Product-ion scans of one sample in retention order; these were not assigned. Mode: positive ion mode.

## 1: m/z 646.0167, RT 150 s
| m/z | rel. int. |
|---|---|
| 644.010 | 100 |
| 608.993 | 7 |
| 606.290 | 8 |
| 603.075 | 9 |
| 601.985 | 7 |
| 590.376 | 6 |
| 560.262 | 8 |
| 558.050 | 7 |
| 554.450 | 6 |
| 542.179 | 7 |
| 535.854 | 8 |
| 533.889 | 8 |
| 517.367 | 6 |
| 515.111 | 7 |
| 504.238 | 7 |
| 497.268 | 7 |
| 494.140 | 9 |
| 479.226 | 7 |
| 477.350 | 9 |
| 461.256 | 11 |
| 433.245 | 6 |
| 377.778 | 7 |
| 352.160 | 7 |
| 347.029 | 8 |
| 315.134 | 6 |
| 240.084 | 6 |
| 195.143 | 8 |
| 176.153 | 7 |

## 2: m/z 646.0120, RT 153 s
| m/z | rel. int. |
|---|---|
| 644.005 | 100 |
| 628.335 | 8 |
| 622.015 | 14 |
| 609.377 | 7 |
| 602.015 | 7 |
| 593.277 | 9 |
| 591.475 | 9 |
| 562.752 | 9 |
| 554.267 | 9 |
| 525.133 | 8 |
| 507.452 | 7 |
| 491.498 | 10 |
| 469.262 | 9 |
| 443.101 | 7 |
| 437.085 | 7 |
| 433.228 | 8 |
| 418.741 | 7 |
| 416.984 | 8 |
| 409.004 | 9 |
| 357.224 | 8 |
| 348.420 | 7 |
| 345.163 | 7 |
| 316.139 | 8 |
| 314.202 | 7 |
| 258.146 | 7 |
| 171.079 | 8 |
| 168.060 | 7 |
| 94.064 | 7 |

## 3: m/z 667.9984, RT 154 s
| m/z | rel. int. |
|---|---|
| 623.037 | 22 |
| 622.030 | 100 |
| 602.027 | 10 |
| 599.274 | 8 |
| 562.356 | 7 |
| 557.200 | 8 |
| 546.628 | 10 |
| 540.000 | 17 |
| 538.368 | 7 |
| 521.691 | 7 |
| 518.464 | 7 |
| 516.806 | 8 |
| 515.201 | 7 |
| 446.913 | 8 |
| 412.877 | 7 |
| 393.003 | 7 |
| 391.982 | 7 |
| 389.920 | 7 |
| 371.971 | 8 |
| 368.090 | 7 |
| 337.175 | 7 |
| 319.203 | 7 |
| 315.205 | 8 |
| 302.793 | 9 |
| 278.130 | 8 |
| 206.966 | 7 |
| 112.048 | 7 |
| 101.073 | 9 |

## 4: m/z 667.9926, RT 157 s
| m/z | rel. int. |
|---|---|
| 624.090 | 6 |
| 623.032 | 30 |
| 622.465 | 6 |
| 622.111 | 10 |
| 622.022 | 100 |
| 616.694 | 7 |
| 611.973 | 7 |
| 602.023 | 12 |
| 582.017 | 11 |
| 540.010 | 7 |
| 539.093 | 6 |
| 537.768 | 6 |
| 523.938 | 7 |
| 520.014 | 6 |
| 518.260 | 7 |
| 504.497 | 7 |
| 488.181 | 9 |
| 485.274 | 7 |
| 482.241 | 6 |
| 477.989 | 9 |
| 455.967 | 6 |
| 438.117 | 7 |
| 425.882 | 7 |
| 311.116 | 6 |
| 309.027 | 6 |
| 271.938 | 6 |
| 261.090 | 6 |
| 143.088 | 7 |

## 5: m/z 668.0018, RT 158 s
| m/z | rel. int. |
|---|---|
| 624.034 | 14 |
| 623.027 | 47 |
| 622.025 | 100 |
| 591.184 | 10 |
| 562.016 | 9 |
| 558.015 | 9 |
| 541.000 | 12 |
| 540.000 | 9 |
| 528.174 | 9 |
| 523.260 | 8 |
| 499.997 | 9 |
| 489.435 | 11 |
| 475.992 | 9 |
| 467.190 | 9 |
| 447.153 | 9 |
| 443.885 | 8 |
| 393.972 | 8 |
| 378.138 | 9 |
| 371.177 | 9 |
| 311.892 | 8 |
| 292.935 | 9 |
| 291.989 | 10 |
| 276.810 | 9 |
| 256.907 | 8 |
| 217.079 | 9 |
| 161.191 | 10 |
| 139.039 | 9 |
| 136.067 | 9 |

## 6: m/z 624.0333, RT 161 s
| m/z | rel. int. |
|---|---|
| 624.031 | 2 |
| 622.028 | 100 |
| 558.015 | 5 |
| 541.009 | 2 |
| 540.004 | 12 |
| 477.987 | 5 |
| 475.992 | 3 |
| 393.970 | 2 |

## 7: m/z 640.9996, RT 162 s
| m/z | rel. int. |
|---|---|
| 638.074 | 22 |
| 637.970 | 17 |
| 623.991 | 17 |
| 620.367 | 18 |
| 603.028 | 34 |
| 602.021 | 100 |
| 600.015 | 17 |
| 582.012 | 29 |
| 540.995 | 16 |
| 540.011 | 15 |
| 528.518 | 21 |
| 525.785 | 15 |
| 518.003 | 20 |
| 481.996 | 17 |
| 480.290 | 16 |
| 455.982 | 25 |
| 455.410 | 17 |
| 452.734 | 16 |
| 373.243 | 17 |
| 334.967 | 18 |
| 319.374 | 17 |
| 308.989 | 16 |
| 307.993 | 23 |
| 290.845 | 18 |
| 286.998 | 15 |
| 163.934 | 17 |
| 152.056 | 19 |
| 99.983 | 16 |

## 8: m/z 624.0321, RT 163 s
| m/z | rel. int. |
|---|---|
| 624.032 | 3 |
| 622.028 | 100 |
| 558.014 | 4 |
| 540.005 | 11 |
| 477.987 | 4 |
| 475.991 | 2 |
| 455.986 | 2 |
| 415.969 | 2 |
| 393.969 | 3 |

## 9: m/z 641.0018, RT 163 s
| m/z | rel. int. |
|---|---|
| 637.968 | 32 |
| 607.845 | 15 |
| 603.050 | 16 |
| 602.021 | 100 |
| 582.019 | 29 |
| 540.009 | 28 |
| 536.297 | 14 |
| 536.149 | 16 |
| 519.037 | 14 |
| 505.835 | 15 |
| 479.396 | 16 |
| 463.833 | 15 |
| 455.986 | 16 |
| 449.255 | 14 |
| 414.938 | 16 |
| 383.182 | 24 |
| 374.290 | 13 |
| 352.026 | 13 |
| 351.921 | 13 |
| 350.977 | 14 |
| 333.806 | 13 |
| 330.068 | 13 |
| 313.226 | 14 |
| 310.976 | 18 |
| 290.977 | 16 |
| 240.976 | 13 |
| 195.087 | 14 |
| 150.075 | 15 |

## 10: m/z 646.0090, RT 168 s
| m/z | rel. int. |
|---|---|
| 646.011 | 11 |
| 644.287 | 10 |
| 644.006 | 100 |
| 577.765 | 14 |
| 547.746 | 15 |
| 544.276 | 11 |
| 510.793 | 14 |
| 503.023 | 9 |
| 481.393 | 11 |
| 477.854 | 10 |
| 474.770 | 9 |
| 473.085 | 9 |
| 469.818 | 9 |
| 425.837 | 10 |
| 415.096 | 12 |
| 397.074 | 13 |
| 378.835 | 10 |
| 368.976 | 11 |
| 359.182 | 12 |
| 345.114 | 9 |
| 340.218 | 9 |
| 327.121 | 10 |
| 323.388 | 10 |
| 321.972 | 11 |
| 317.095 | 10 |
| 274.929 | 11 |
| 175.122 | 11 |
| 132.983 | 9 |

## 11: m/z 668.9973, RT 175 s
| m/z | rel. int. |
|---|---|
| 641.330 | 5 |
| 626.180 | 7 |
| 623.037 | 16 |
| 622.026 | 100 |
| 603.026 | 11 |
| 561.007 | 6 |
| 556.396 | 6 |
| 544.234 | 5 |
| 540.001 | 18 |
| 534.307 | 7 |
| 533.926 | 5 |
| 531.285 | 5 |
| 505.034 | 6 |
| 474.129 | 6 |
| 460.875 | 7 |
| 454.370 | 5 |
| 429.788 | 6 |
| 418.985 | 7 |
| 347.143 | 6 |
| 332.393 | 6 |
| 315.976 | 6 |
| 314.072 | 7 |
| 277.990 | 6 |
| 240.130 | 6 |
| 226.156 | 6 |
| 219.101 | 6 |
| 157.059 | 6 |
| 152.058 | 5 |

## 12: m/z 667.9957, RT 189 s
| m/z | rel. int. |
|---|---|
| 623.030 | 10 |
| 622.026 | 100 |
| 602.021 | 8 |
| 557.999 | 25 |
| 540.995 | 10 |
| 540.249 | 8 |
| 539.992 | 7 |
| 521.154 | 8 |
| 502.099 | 8 |
| 497.734 | 8 |
| 490.025 | 7 |
| 483.120 | 7 |
| 449.344 | 8 |
| 431.444 | 8 |
| 384.886 | 8 |
| 381.128 | 8 |
| 354.168 | 7 |
| 334.214 | 8 |
| 311.952 | 9 |
| 282.110 | 7 |
| 267.089 | 9 |
| 240.991 | 7 |
| 236.113 | 7 |
| 201.129 | 8 |
| 201.070 | 8 |
| 153.037 | 9 |
| 151.049 | 7 |
| 148.056 | 8 |

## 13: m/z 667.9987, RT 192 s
| m/z | rel. int. |
|---|---|
| 651.963 | 9 |
| 650.967 | 8 |
| 625.041 | 8 |
| 623.033 | 10 |
| 622.026 | 100 |
| 607.212 | 8 |
| 586.524 | 9 |
| 578.301 | 8 |
| 560.516 | 7 |
| 558.008 | 22 |
| 540.189 | 7 |
| 539.996 | 14 |
| 525.566 | 7 |
| 520.305 | 7 |
| 520.005 | 7 |
| 516.851 | 7 |
| 445.660 | 9 |
| 440.487 | 11 |
| 413.144 | 9 |
| 381.077 | 9 |
| 362.055 | 8 |
| 344.209 | 8 |
| 229.126 | 9 |
| 213.155 | 8 |
| 181.136 | 9 |
| 170.040 | 9 |
| 143.126 | 10 |
| 135.958 | 7 |

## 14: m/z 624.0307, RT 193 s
| m/z | rel. int. |
|---|---|
| 624.034 | 3 |
| 622.028 | 100 |
| 558.013 | 4 |
| 540.004 | 12 |
| 477.988 | 4 |
| 475.994 | 3 |
| 455.986 | 2 |
| 393.969 | 3 |

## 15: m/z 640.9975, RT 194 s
| m/z | rel. int. |
|---|---|
| 637.985 | 9 |
| 623.021 | 11 |
| 611.712 | 10 |
| 604.057 | 11 |
| 603.012 | 17 |
| 602.020 | 100 |
| 591.295 | 10 |
| 581.992 | 29 |
| 559.932 | 10 |
| 548.482 | 10 |
| 540.024 | 11 |
| 495.924 | 10 |
| 468.917 | 12 |
| 454.281 | 10 |
| 442.172 | 10 |
| 389.319 | 9 |
| 353.951 | 9 |
| 336.152 | 9 |
| 332.157 | 9 |
| 311.962 | 11 |
| 310.993 | 11 |
| 308.996 | 9 |
| 292.139 | 9 |
| 289.918 | 9 |
| 212.098 | 9 |
| 138.980 | 9 |
| 125.990 | 9 |
| 116.070 | 10 |

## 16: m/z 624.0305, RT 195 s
| m/z | rel. int. |
|---|---|
| 624.032 | 2 |
| 622.028 | 100 |
| 558.013 | 3 |
| 540.005 | 12 |
| 477.987 | 4 |
| 475.993 | 2 |
| 455.985 | 2 |
| 393.971 | 3 |

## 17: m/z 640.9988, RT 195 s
| m/z | rel. int. |
|---|---|
| 637.977 | 12 |
| 618.024 | 16 |
| 603.032 | 32 |
| 602.019 | 100 |
| 597.960 | 14 |
| 577.861 | 11 |
| 575.987 | 13 |
| 541.920 | 11 |
| 540.003 | 12 |
| 505.378 | 13 |
| 505.034 | 11 |
| 504.864 | 12 |
| 494.290 | 12 |
| 456.995 | 17 |
| 454.803 | 12 |
| 435.717 | 11 |
| 417.089 | 12 |
| 397.859 | 11 |
| 391.962 | 16 |
| 322.154 | 12 |
| 290.013 | 11 |
| 268.992 | 11 |
| 258.104 | 12 |
| 244.109 | 14 |
| 198.118 | 11 |
| 192.074 | 12 |
| 180.988 | 12 |
| 155.082 | 11 |

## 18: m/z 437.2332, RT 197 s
| m/z | rel. int. |
|---|---|
| 437.232 | 100 |
| 435.198 | 7 |
| 434.654 | 8 |
| 417.202 | 8 |
| 404.140 | 6 |
| 399.226 | 7 |
| 350.194 | 7 |
| 349.945 | 7 |
| 344.139 | 6 |
| 335.215 | 6 |
| 322.837 | 8 |
| 316.036 | 6 |
| 291.908 | 6 |
| 283.134 | 7 |
| 255.146 | 8 |
| 246.175 | 7 |
| 226.063 | 8 |
| 223.982 | 6 |
| 207.034 | 6 |
| 204.975 | 6 |
| 202.971 | 6 |
| 185.975 | 6 |
| 170.999 | 7 |
| 156.088 | 6 |
| 142.959 | 11 |
| 141.953 | 7 |
| 136.918 | 8 |
| 129.101 | 7 |

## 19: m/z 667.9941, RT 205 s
| m/z | rel. int. |
|---|---|
| 641.000 | 20 |
| 623.019 | 15 |
| 622.032 | 100 |
| 602.016 | 14 |
| 594.790 | 10 |
| 565.307 | 11 |
| 563.819 | 10 |
| 558.022 | 13 |
| 551.543 | 9 |
| 540.096 | 9 |
| 540.009 | 37 |
| 498.427 | 9 |
| 477.978 | 16 |
| 461.025 | 10 |
| 414.156 | 10 |
| 385.046 | 9 |
| 353.970 | 11 |
| 341.111 | 11 |
| 337.204 | 9 |
| 307.155 | 9 |
| 248.969 | 9 |
| 221.103 | 10 |
| 212.105 | 9 |
| 170.102 | 9 |
| 149.062 | 9 |
| 129.056 | 12 |
| 116.074 | 10 |
| 110.070 | 12 |

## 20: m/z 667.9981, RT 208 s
| m/z | rel. int. |
|---|---|
| 662.857 | 6 |
| 623.033 | 11 |
| 622.026 | 100 |
| 620.480 | 5 |
| 602.030 | 10 |
| 588.747 | 6 |
| 583.241 | 5 |
| 581.790 | 6 |
| 563.942 | 6 |
| 542.300 | 6 |
| 541.008 | 5 |
| 540.022 | 6 |
| 537.850 | 5 |
| 521.163 | 6 |
| 519.270 | 6 |
| 510.356 | 5 |
| 455.376 | 7 |
| 448.745 | 6 |
| 409.168 | 5 |
| 384.199 | 6 |
| 382.948 | 5 |
| 366.880 | 5 |
| 354.179 | 6 |
| 286.792 | 6 |
| 272.046 | 5 |
| 241.071 | 6 |
| 191.055 | 6 |
| 147.110 | 5 |

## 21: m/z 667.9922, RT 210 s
| m/z | rel. int. |
|---|---|
| 664.303 | 12 |
| 657.978 | 12 |
| 623.027 | 35 |
| 622.026 | 100 |
| 572.819 | 10 |
| 565.328 | 11 |
| 561.195 | 12 |
| 559.023 | 11 |
| 542.629 | 10 |
| 540.003 | 16 |
| 536.909 | 12 |
| 484.362 | 13 |
| 477.080 | 12 |
| 475.989 | 11 |
| 385.777 | 14 |
| 321.033 | 10 |
| 317.999 | 13 |
| 316.128 | 10 |
| 314.146 | 10 |
| 297.178 | 11 |
| 274.091 | 10 |
| 244.119 | 10 |
| 237.135 | 11 |
| 226.084 | 11 |
| 199.181 | 11 |
| 174.141 | 10 |
| 129.101 | 10 |
| 111.985 | 11 |

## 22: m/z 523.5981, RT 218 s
| m/z | rel. int. |
|---|---|
| 498.249 | 43 |
| 484.332 | 41 |
| 481.240 | 41 |
| 476.715 | 40 |
| 467.268 | 43 |
| 437.409 | 52 |
| 435.763 | 43 |
| 395.180 | 40 |
| 394.745 | 43 |
| 366.876 | 42 |
| 350.910 | 55 |
| 339.154 | 45 |
| 323.234 | 45 |
| 311.193 | 47 |
| 303.053 | 43 |
| 302.942 | 43 |
| 285.130 | 44 |
| 221.117 | 48 |
| 220.133 | 49 |
| 204.124 | 41 |
| 203.122 | 48 |
| 203.096 | 49 |
| 201.140 | 43 |
| 183.110 | 41 |
| 177.103 | 40 |
| 136.081 | 40 |
| 132.046 | 52 |
| 129.101 | 100 |

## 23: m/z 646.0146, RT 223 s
| m/z | rel. int. |
|---|---|
| 644.009 | 100 |
| 606.334 | 11 |
| 602.005 | 17 |
| 597.205 | 11 |
| 585.204 | 9 |
| 568.256 | 13 |
| 556.786 | 10 |
| 507.111 | 9 |
| 502.800 | 9 |
| 493.927 | 10 |
| 492.769 | 10 |
| 476.150 | 13 |
| 425.373 | 9 |
| 421.686 | 10 |
| 413.921 | 9 |
| 399.258 | 12 |
| 390.140 | 11 |
| 360.368 | 12 |
| 353.891 | 10 |
| 336.886 | 11 |
| 322.876 | 12 |
| 270.198 | 13 |
| 231.079 | 11 |
| 223.030 | 9 |
| 208.931 | 9 |
| 184.161 | 9 |
| 169.093 | 12 |
| 129.099 | 10 |

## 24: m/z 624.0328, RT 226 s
| m/z | rel. int. |
|---|---|
| 624.032 | 3 |
| 622.028 | 100 |
| 558.015 | 4 |
| 540.004 | 11 |
| 477.987 | 4 |
| 475.991 | 3 |
| 455.987 | 2 |
| 393.969 | 3 |

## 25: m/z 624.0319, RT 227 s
| m/z | rel. int. |
|---|---|
| 624.031 | 2 |
| 622.028 | 100 |
| 558.014 | 5 |
| 540.004 | 11 |
| 477.988 | 5 |
| 475.992 | 2 |
| 455.984 | 3 |
| 393.970 | 2 |

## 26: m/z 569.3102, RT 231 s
| m/z | rel. int. |
|---|---|
| 569.315 | 100 |
| 506.287 | 13 |
| 498.272 | 11 |
| 484.253 | 13 |
| 480.276 | 11 |
| 476.011 | 11 |
| 471.757 | 14 |
| 448.185 | 11 |
| 417.500 | 13 |
| 384.180 | 20 |
| 370.283 | 12 |
| 348.197 | 11 |
| 341.887 | 11 |
| 323.871 | 15 |
| 301.976 | 11 |
| 285.161 | 11 |
| 282.080 | 11 |
| 246.178 | 11 |
| 246.116 | 11 |
| 244.121 | 12 |
| 215.136 | 13 |
| 207.107 | 11 |
| 195.076 | 12 |
| 177.100 | 12 |
| 152.054 | 11 |
| 129.101 | 23 |
| 120.084 | 12 |
| 112.073 | 11 |

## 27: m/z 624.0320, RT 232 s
| m/z | rel. int. |
|---|---|
| 624.031 | 3 |
| 622.028 | 100 |
| 558.015 | 4 |
| 541.008 | 2 |
| 540.004 | 12 |
| 477.988 | 4 |
| 475.993 | 3 |
| 455.986 | 2 |
| 413.976 | 2 |
| 393.969 | 3 |

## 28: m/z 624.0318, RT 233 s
| m/z | rel. int. |
|---|---|
| 624.032 | 3 |
| 622.028 | 100 |
| 558.014 | 4 |
| 540.005 | 13 |
| 477.988 | 6 |
| 475.993 | 3 |
| 455.987 | 2 |
| 393.968 | 3 |

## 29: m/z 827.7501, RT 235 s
| m/z | rel. int. |
|---|---|
| 778.892 | 9 |
| 773.900 | 12 |
| 748.339 | 9 |
| 656.359 | 9 |
| 625.306 | 9 |
| 619.307 | 9 |
| 544.208 | 11 |
| 543.268 | 9 |
| 415.159 | 9 |
| 344.125 | 16 |
| 337.149 | 10 |
| 313.186 | 41 |
| 244.127 | 25 |
| 240.131 | 16 |
| 226.118 | 34 |
| 217.080 | 11 |
| 216.131 | 12 |
| 213.086 | 21 |
| 212.103 | 9 |
| 211.139 | 9 |
| 195.112 | 15 |
| 187.070 | 15 |
| 185.091 | 12 |
| 183.148 | 11 |
| 130.104 | 10 |
| 129.102 | 100 |
| 106.051 | 12 |
| 101.069 | 9 |

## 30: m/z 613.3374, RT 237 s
| m/z | rel. int. |
|---|---|
| 613.331 | 100 |
| 611.292 | 6 |
| 542.221 | 6 |
| 539.296 | 5 |
| 529.868 | 9 |
| 513.928 | 6 |
| 487.223 | 7 |
| 486.305 | 6 |
| 444.271 | 5 |
| 443.168 | 5 |
| 440.244 | 5 |
| 381.905 | 6 |
| 366.872 | 6 |
| 366.167 | 7 |
| 345.340 | 6 |
| 342.686 | 5 |
| 337.222 | 5 |
| 334.934 | 6 |
| 332.774 | 5 |
| 247.132 | 6 |
| 243.137 | 7 |
| 233.971 | 6 |
| 216.106 | 6 |
| 204.955 | 5 |
| 197.133 | 6 |
| 170.063 | 6 |
| 129.106 | 5 |
| 110.070 | 6 |

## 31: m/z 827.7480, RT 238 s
| m/z | rel. int. |
|---|---|
| 778.367 | 10 |
| 774.419 | 8 |
| 717.352 | 8 |
| 625.288 | 8 |
| 619.307 | 8 |
| 544.205 | 8 |
| 514.268 | 8 |
| 355.154 | 15 |
| 344.129 | 12 |
| 316.126 | 8 |
| 313.185 | 15 |
| 244.129 | 27 |
| 240.133 | 10 |
| 227.120 | 11 |
| 226.117 | 24 |
| 216.134 | 8 |
| 213.123 | 8 |
| 213.087 | 17 |
| 211.151 | 8 |
| 198.123 | 14 |
| 187.143 | 13 |
| 187.074 | 9 |
| 185.092 | 17 |
| 183.149 | 22 |
| 168.101 | 9 |
| 129.101 | 100 |
| 106.048 | 9 |
| 102.054 | 11 |

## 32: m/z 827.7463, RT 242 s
| m/z | rel. int. |
|---|---|
| 787.323 | 12 |
| 774.403 | 10 |
| 773.902 | 13 |
| 771.352 | 15 |
| 705.355 | 13 |
| 491.216 | 12 |
| 479.214 | 13 |
| 459.187 | 11 |
| 442.224 | 16 |
| 415.161 | 16 |
| 355.161 | 25 |
| 344.129 | 21 |
| 313.192 | 19 |
| 279.186 | 13 |
| 274.101 | 11 |
| 258.146 | 13 |
| 258.104 | 12 |
| 244.127 | 21 |
| 240.133 | 32 |
| 227.141 | 12 |
| 226.118 | 25 |
| 217.082 | 15 |
| 213.087 | 24 |
| 211.138 | 11 |
| 187.070 | 19 |
| 185.095 | 11 |
| 129.102 | 100 |
| 102.054 | 16 |

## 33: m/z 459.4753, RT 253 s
| m/z | rel. int. |
|---|---|
| 441.706 | 20 |
| 434.165 | 14 |
| 402.692 | 17 |
| 400.162 | 14 |
| 369.144 | 16 |
| 364.165 | 20 |
| 353.154 | 14 |
| 285.133 | 19 |
| 263.095 | 20 |
| 252.973 | 14 |
| 246.179 | 15 |
| 245.119 | 14 |
| 237.125 | 32 |
| 235.118 | 27 |
| 225.099 | 18 |
| 212.114 | 17 |
| 201.117 | 16 |
| 197.106 | 16 |
| 192.099 | 18 |
| 176.106 | 14 |
| 174.090 | 20 |
| 137.075 | 15 |
| 136.076 | 100 |
| 131.079 | 13 |
| 129.098 | 14 |
| 120.080 | 45 |
| 119.047 | 19 |
| 110.071 | 61 |

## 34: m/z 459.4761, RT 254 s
| m/z | rel. int. |
|---|---|
| 441.209 | 14 |
| 418.692 | 16 |
| 382.155 | 23 |
| 316.152 | 13 |
| 284.145 | 15 |
| 283.144 | 14 |
| 282.119 | 14 |
| 257.136 | 26 |
| 237.122 | 66 |
| 236.122 | 15 |
| 235.117 | 23 |
| 212.118 | 16 |
| 207.125 | 28 |
| 198.084 | 14 |
| 197.109 | 14 |
| 195.089 | 15 |
| 192.099 | 26 |
| 183.113 | 13 |
| 174.089 | 14 |
| 166.061 | 23 |
| 147.111 | 33 |
| 138.066 | 24 |
| 136.075 | 87 |
| 130.089 | 16 |
| 129.099 | 25 |
| 120.078 | 62 |
| 111.072 | 26 |
| 110.072 | 100 |

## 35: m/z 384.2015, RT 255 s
| m/z | rel. int. |
|---|---|
| 384.201 | 74 |
| 379.954 | 36 |
| 363.245 | 31 |
| 353.962 | 31 |
| 343.925 | 31 |
| 341.157 | 33 |
| 335.208 | 64 |
| 333.254 | 33 |
| 331.214 | 32 |
| 295.196 | 100 |
| 293.951 | 31 |
| 290.922 | 42 |
| 277.095 | 30 |
| 274.817 | 30 |
| 257.861 | 32 |
| 257.181 | 31 |
| 251.917 | 32 |
| 247.925 | 36 |
| 229.970 | 32 |
| 228.199 | 31 |
| 226.848 | 36 |
| 220.967 | 37 |
| 203.016 | 30 |
| 179.052 | 37 |
| 166.013 | 40 |
| 129.105 | 32 |
| 109.845 | 37 |
| 101.957 | 30 |

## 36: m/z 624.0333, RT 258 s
| m/z | rel. int. |
|---|---|
| 624.031 | 2 |
| 622.028 | 100 |
| 558.014 | 4 |
| 540.004 | 13 |
| 477.988 | 5 |
| 475.992 | 3 |
| 455.986 | 2 |
| 393.970 | 3 |

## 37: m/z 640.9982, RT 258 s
| m/z | rel. int. |
|---|---|
| 608.777 | 21 |
| 603.020 | 43 |
| 602.019 | 100 |
| 599.948 | 26 |
| 594.814 | 25 |
| 582.014 | 31 |
| 538.008 | 27 |
| 532.804 | 22 |
| 532.524 | 32 |
| 494.312 | 25 |
| 493.242 | 21 |
| 485.735 | 21 |
| 426.223 | 24 |
| 423.847 | 23 |
| 398.300 | 21 |
| 397.149 | 21 |
| 390.698 | 26 |
| 385.007 | 25 |
| 349.673 | 23 |
| 297.140 | 23 |
| 231.136 | 21 |
| 211.138 | 21 |
| 204.124 | 23 |
| 169.096 | 21 |
| 167.091 | 25 |
| 157.061 | 24 |
| 155.080 | 29 |
| 120.081 | 24 |

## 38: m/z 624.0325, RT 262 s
| m/z | rel. int. |
|---|---|
| 624.032 | 3 |
| 622.028 | 100 |
| 558.015 | 4 |
| 541.007 | 2 |
| 540.004 | 12 |
| 477.987 | 5 |
| 475.993 | 4 |
| 455.988 | 2 |
| 413.975 | 2 |
| 393.969 | 3 |

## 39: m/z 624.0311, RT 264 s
| m/z | rel. int. |
|---|---|
| 624.031 | 2 |
| 622.028 | 100 |
| 558.014 | 4 |
| 540.005 | 12 |
| 477.989 | 5 |
| 475.993 | 3 |
| 455.986 | 3 |
| 413.978 | 2 |
| 393.969 | 3 |
| 331.952 | 2 |

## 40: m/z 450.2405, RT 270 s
| m/z | rel. int. |
|---|---|
| 450.242 | 100 |
| 448.233 | 8 |
| 429.157 | 7 |
| 426.225 | 8 |
| 396.701 | 10 |
| 345.148 | 7 |
| 341.241 | 16 |
| 339.275 | 7 |
| 333.879 | 7 |
| 319.079 | 9 |
| 318.990 | 7 |
| 300.967 | 7 |
| 288.690 | 6 |
| 273.334 | 6 |
| 273.088 | 7 |
| 269.096 | 8 |
| 256.926 | 7 |
| 240.118 | 8 |
| 233.089 | 8 |
| 231.015 | 8 |
| 224.999 | 6 |
| 219.095 | 6 |
| 209.095 | 7 |
| 198.892 | 8 |
| 174.073 | 8 |
| 120.085 | 9 |
| 113.055 | 7 |
| 110.073 | 6 |

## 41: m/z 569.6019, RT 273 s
| m/z | rel. int. |
|---|---|
| 554.257 | 21 |
| 480.717 | 22 |
| 418.700 | 19 |
| 400.170 | 23 |
| 390.170 | 17 |
| 382.154 | 17 |
| 364.172 | 17 |
| 355.178 | 18 |
| 285.134 | 33 |
| 283.136 | 15 |
| 257.136 | 21 |
| 238.128 | 29 |
| 237.122 | 100 |
| 236.112 | 15 |
| 235.119 | 29 |
| 229.113 | 20 |
| 228.142 | 20 |
| 219.109 | 18 |
| 212.119 | 15 |
| 207.123 | 20 |
| 202.085 | 20 |
| 192.102 | 17 |
| 162.095 | 22 |
| 147.079 | 20 |
| 136.077 | 27 |
| 129.100 | 20 |
| 120.080 | 51 |
| 110.072 | 70 |

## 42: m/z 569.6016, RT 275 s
| m/z | rel. int. |
|---|---|
| 525.744 | 14 |
| 461.705 | 13 |
| 436.192 | 15 |
| 400.159 | 24 |
| 378.947 | 12 |
| 369.170 | 23 |
| 356.171 | 17 |
| 346.680 | 14 |
| 311.081 | 12 |
| 265.116 | 35 |
| 238.122 | 15 |
| 237.122 | 100 |
| 236.118 | 17 |
| 235.119 | 28 |
| 216.099 | 13 |
| 212.125 | 16 |
| 195.086 | 14 |
| 193.098 | 17 |
| 192.100 | 16 |
| 183.114 | 39 |
| 179.090 | 13 |
| 174.099 | 13 |
| 166.063 | 21 |
| 136.076 | 36 |
| 118.082 | 19 |
| 112.090 | 17 |
| 110.070 | 61 |
| 101.067 | 12 |

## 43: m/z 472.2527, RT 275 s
| m/z | rel. int. |
|---|---|
| 472.254 | 100 |
| 469.738 | 9 |
| 469.263 | 10 |
| 425.262 | 9 |
| 414.504 | 9 |
| 392.873 | 10 |
| 373.943 | 10 |
| 358.655 | 10 |
| 353.087 | 9 |
| 335.404 | 9 |
| 331.396 | 9 |
| 322.883 | 9 |
| 299.791 | 9 |
| 293.962 | 9 |
| 284.982 | 9 |
| 272.936 | 10 |
| 255.139 | 10 |
| 243.122 | 9 |
| 242.102 | 13 |
| 240.105 | 10 |
| 238.120 | 10 |
| 223.887 | 10 |
| 219.089 | 10 |
| 211.118 | 11 |
| 196.095 | 13 |
| 174.078 | 11 |
| 153.049 | 9 |
| 133.085 | 17 |

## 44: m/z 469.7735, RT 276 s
| m/z | rel. int. |
|---|---|
| 447.738 | 80 |
| 436.881 | 78 |
| 407.207 | 80 |
| 403.180 | 75 |
| 388.832 | 95 |
| 382.824 | 76 |
| 376.858 | 79 |
| 372.252 | 93 |
| 348.903 | 92 |
| 340.938 | 91 |
| 329.161 | 79 |
| 284.136 | 78 |
| 280.888 | 84 |
| 261.144 | 86 |
| 258.092 | 78 |
| 238.858 | 92 |
| 218.091 | 83 |
| 214.914 | 80 |
| 212.981 | 78 |
| 202.130 | 76 |
| 192.116 | 78 |
| 189.039 | 86 |
| 177.103 | 76 |
| 171.082 | 75 |
| 166.091 | 96 |
| 163.029 | 88 |
| 113.965 | 100 |
| 110.073 | 86 |

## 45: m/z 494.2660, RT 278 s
| m/z | rel. int. |
|---|---|
| 494.267 | 100 |
| 492.265 | 7 |
| 491.788 | 7 |
| 491.253 | 7 |
| 460.282 | 6 |
| 391.186 | 6 |
| 384.929 | 6 |
| 354.925 | 7 |
| 332.919 | 6 |
| 319.178 | 7 |
| 308.122 | 7 |
| 284.139 | 8 |
| 278.860 | 6 |
| 266.933 | 6 |
| 251.083 | 6 |
| 243.103 | 6 |
| 241.941 | 7 |
| 238.981 | 6 |
| 227.115 | 6 |
| 223.173 | 7 |
| 210.159 | 6 |
| 203.908 | 6 |
| 199.091 | 6 |
| 167.109 | 6 |
| 149.031 | 6 |
| 133.954 | 6 |
| 120.079 | 12 |
| 108.952 | 6 |

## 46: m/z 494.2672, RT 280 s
| m/z | rel. int. |
|---|---|
| 494.266 | 100 |
| 492.263 | 6 |
| 492.234 | 5 |
| 491.763 | 10 |
| 491.261 | 14 |
| 360.186 | 6 |
| 341.107 | 5 |
| 323.817 | 6 |
| 321.344 | 6 |
| 306.789 | 6 |
| 298.150 | 7 |
| 286.904 | 6 |
| 280.111 | 5 |
| 273.934 | 6 |
| 271.131 | 8 |
| 262.126 | 10 |
| 256.126 | 6 |
| 240.112 | 7 |
| 237.142 | 6 |
| 221.150 | 7 |
| 218.090 | 7 |
| 184.078 | 6 |
| 181.130 | 6 |
| 144.078 | 6 |
| 120.080 | 6 |
| 118.066 | 6 |
| 89.061 | 6 |
| 57.983 | 6 |

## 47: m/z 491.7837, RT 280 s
| m/z | rel. int. |
|---|---|
| 477.719 | 69 |
| 471.182 | 87 |
| 465.690 | 67 |
| 431.523 | 82 |
| 423.147 | 69 |
| 412.885 | 81 |
| 381.789 | 76 |
| 370.821 | 71 |
| 360.417 | 71 |
| 324.910 | 79 |
| 313.924 | 88 |
| 278.113 | 67 |
| 271.121 | 76 |
| 263.116 | 82 |
| 262.121 | 100 |
| 240.093 | 68 |
| 239.970 | 68 |
| 231.064 | 67 |
| 226.141 | 79 |
| 199.122 | 75 |
| 187.109 | 99 |
| 177.111 | 66 |
| 173.124 | 71 |
| 172.075 | 81 |
| 167.096 | 66 |
| 166.090 | 68 |
| 136.076 | 85 |
| 106.036 | 74 |

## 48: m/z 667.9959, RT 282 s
| m/z | rel. int. |
|---|---|
| 648.335 | 12 |
| 634.364 | 11 |
| 623.034 | 26 |
| 622.023 | 100 |
| 580.984 | 11 |
| 539.995 | 13 |
| 511.067 | 13 |
| 490.960 | 12 |
| 488.397 | 11 |
| 464.167 | 16 |
| 461.901 | 11 |
| 449.041 | 12 |
| 447.915 | 13 |
| 443.263 | 12 |
| 435.825 | 13 |
| 432.110 | 11 |
| 426.198 | 13 |
| 412.408 | 14 |
| 382.730 | 13 |
| 367.075 | 12 |
| 312.089 | 11 |
| 296.965 | 14 |
| 231.049 | 12 |
| 226.146 | 11 |
| 199.103 | 11 |
| 198.123 | 11 |
| 130.059 | 13 |
| 129.099 | 17 |

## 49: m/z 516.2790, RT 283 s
| m/z | rel. int. |
|---|---|
| 516.281 | 100 |
| 514.283 | 4 |
| 513.778 | 7 |
| 513.266 | 8 |
| 476.980 | 3 |
| 425.225 | 3 |
| 416.191 | 3 |
| 411.693 | 3 |
| 381.151 | 3 |
| 375.228 | 3 |
| 367.322 | 3 |
| 337.167 | 3 |
| 334.884 | 3 |
| 299.102 | 3 |
| 276.195 | 3 |
| 255.954 | 3 |
| 249.113 | 3 |
| 246.182 | 3 |
| 240.084 | 3 |
| 229.991 | 3 |
| 229.121 | 5 |
| 215.107 | 3 |
| 186.130 | 3 |
| 174.068 | 3 |
| 170.068 | 3 |
| 144.073 | 4 |
| 132.106 | 3 |
| 98.987 | 3 |

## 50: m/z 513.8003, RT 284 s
| m/z | rel. int. |
|---|---|
| 492.266 | 45 |
| 479.246 | 55 |
| 469.245 | 44 |
| 467.179 | 45 |
| 441.816 | 65 |
| 387.182 | 44 |
| 382.201 | 48 |
| 375.870 | 46 |
| 367.796 | 48 |
| 352.078 | 44 |
| 350.850 | 48 |
| 339.983 | 71 |
| 332.967 | 46 |
| 310.071 | 55 |
| 307.354 | 48 |
| 301.956 | 44 |
| 295.100 | 55 |
| 281.692 | 48 |
| 265.119 | 57 |
| 262.113 | 44 |
| 221.153 | 56 |
| 187.098 | 48 |
| 177.114 | 100 |
| 166.092 | 51 |
| 159.091 | 48 |
| 144.084 | 52 |
| 129.101 | 96 |
| 110.068 | 56 |

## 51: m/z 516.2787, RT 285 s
| m/z | rel. int. |
|---|---|
| 516.279 | 100 |
| 514.273 | 7 |
| 513.761 | 13 |
| 513.270 | 9 |
| 472.735 | 10 |
| 450.150 | 7 |
| 433.966 | 7 |
| 433.021 | 10 |
| 422.864 | 8 |
| 421.070 | 7 |
| 387.256 | 8 |
| 359.688 | 7 |
| 354.955 | 9 |
| 354.004 | 8 |
| 353.079 | 7 |
| 339.844 | 7 |
| 289.861 | 8 |
| 263.921 | 7 |
| 262.120 | 7 |
| 232.103 | 8 |
| 224.996 | 7 |
| 186.997 | 7 |
| 162.929 | 7 |
| 154.931 | 7 |
| 143.078 | 8 |
| 133.089 | 10 |
| 124.072 | 7 |
| 120.078 | 8 |

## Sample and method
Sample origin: Homo sapiens
Instrument: maXis
This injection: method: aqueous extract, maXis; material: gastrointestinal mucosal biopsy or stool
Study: Human dataset
